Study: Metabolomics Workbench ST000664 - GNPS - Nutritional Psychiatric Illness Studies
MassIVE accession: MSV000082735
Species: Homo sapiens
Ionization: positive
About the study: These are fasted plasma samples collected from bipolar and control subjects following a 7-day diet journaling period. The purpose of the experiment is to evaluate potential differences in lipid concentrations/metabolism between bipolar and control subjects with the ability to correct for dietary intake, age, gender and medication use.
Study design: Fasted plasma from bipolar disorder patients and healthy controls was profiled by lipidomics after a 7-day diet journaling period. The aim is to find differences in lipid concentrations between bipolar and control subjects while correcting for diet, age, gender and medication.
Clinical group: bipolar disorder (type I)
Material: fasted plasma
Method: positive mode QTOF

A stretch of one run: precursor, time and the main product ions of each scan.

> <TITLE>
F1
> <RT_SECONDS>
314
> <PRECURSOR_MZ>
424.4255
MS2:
* 59.0629/100
* 424.4270/98
* 407.3330/22
* 239.1494/18
* 149.0264/12
* 364.2096/7
* 407.2778/6
* 89.0611/5
* 366.3707/5
* 153.0041/5
* 230.2473/5
* 407.2469/5
* 407.3488/5
* 389.3343/5
* 347.2416/3
* 133.0854/2
* 407.2916/2
* 151.0976/2

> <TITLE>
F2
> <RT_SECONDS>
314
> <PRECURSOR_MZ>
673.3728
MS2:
* 184.0788/100
* 465.0226/73
* 520.0059/58
* 673.3818/44
* 195.0358/40
* 59.0650/33
* 59.0742/13

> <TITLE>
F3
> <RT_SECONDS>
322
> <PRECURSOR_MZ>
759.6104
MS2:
* 701.5580/100
* 184.0734/29
* 683.5504/1

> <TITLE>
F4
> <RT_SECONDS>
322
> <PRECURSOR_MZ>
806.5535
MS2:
* 806.5621/100
* 184.0744/21
* 724.5328/13
* 661.4494/6
* 723.5386/6
* 541.4799/4
* 621.4456/4
* 706.4749/4
* 775.5090/4
* 606.4182/3
* 665.4651/3
* 748.5690/3
* 537.3558/2
* 650.4495/2
* 748.5093/2
* 747.4788/2
* 550.3284/2
* 725.5416/2

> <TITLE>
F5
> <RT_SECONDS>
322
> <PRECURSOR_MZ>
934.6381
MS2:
* 934.6391/100
* 749.4244/24
* 693.3634/14
* 527.3000/13
* 637.3005/11
* 731.4175/10
* 581.2399/8
* 805.4880/7
* 471.2383/7
* 675.3519/7
* 415.1762/6
* 619.2911/4
* 563.2263/4
* 787.4763/3
* 583.3588/3
* 861.5538/2
* 639.4266/2
* 843.5303/2

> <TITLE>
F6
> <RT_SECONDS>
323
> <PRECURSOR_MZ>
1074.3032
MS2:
* 723.5386/100
* 724.5454/43
* 664.4645/23
* 665.4680/12
* 540.4742/7
* 541.4658/3
* 707.5538/1

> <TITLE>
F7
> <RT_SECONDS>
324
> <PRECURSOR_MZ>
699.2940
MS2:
* 184.0732/100
* 640.4511/77
* 638.4542/23
* 195.0652/19
* 195.0396/6

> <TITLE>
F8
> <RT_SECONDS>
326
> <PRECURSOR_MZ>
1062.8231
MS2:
* 723.5368/100
* 701.5635/68
* 1062.8184/51
* 184.0735/20
* 664.4692/11
* 724.5547/7
* 540.4677/7
* 699.5209/3
* 540.4923/3
* 868.6120/2
* 715.5837/2
* 664.5010/2
* 701.5260/1

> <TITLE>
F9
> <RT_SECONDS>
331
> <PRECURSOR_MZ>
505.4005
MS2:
* 59.0630/100
* 505.4070/89
* 445.3581/18
* 463.3802/8
* 470.3700/5
* 165.0905/4
* 470.3926/3
* 167.0766/2
* 209.0827/1
* 59.0873/1

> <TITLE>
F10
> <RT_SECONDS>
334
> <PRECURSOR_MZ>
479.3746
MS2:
* 433.3690/100
* 419.3502/96
* 479.3701/88
* 391.3558/48
* 461.3582/33
* 314.9890/20
* 437.3608/19
* 307.3087/18
* 307.2926/16
* 363.3224/13
* 127.0748/12
* 183.0615/11
* 373.3338/10
* 195.0380/10
* 461.3741/9
* 125.0626/7
* 401.3308/6
* 396.9793/6

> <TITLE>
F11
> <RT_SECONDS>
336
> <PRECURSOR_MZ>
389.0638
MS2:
* 195.0363/100
* 116.9682/29
* 371.0538/21
* 389.0633/7
* 134.9785/4
* 152.9888/2
* 329.0087/1

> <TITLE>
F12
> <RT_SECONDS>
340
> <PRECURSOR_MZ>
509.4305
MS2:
* 509.4300/100
* 59.0628/52
* 451.3791/32
* 409.3338/13
* 165.0929/10
* 474.3567/9
* 391.3151/7
* 448.9906/7
* 195.0351/6
* 315.1550/4
* 391.3379/4
* 373.3140/4
* 315.0625/3
* 307.2217/3
* 85.1051/3
* 191.1053/3
* 195.1055/3
* 177.0879/3
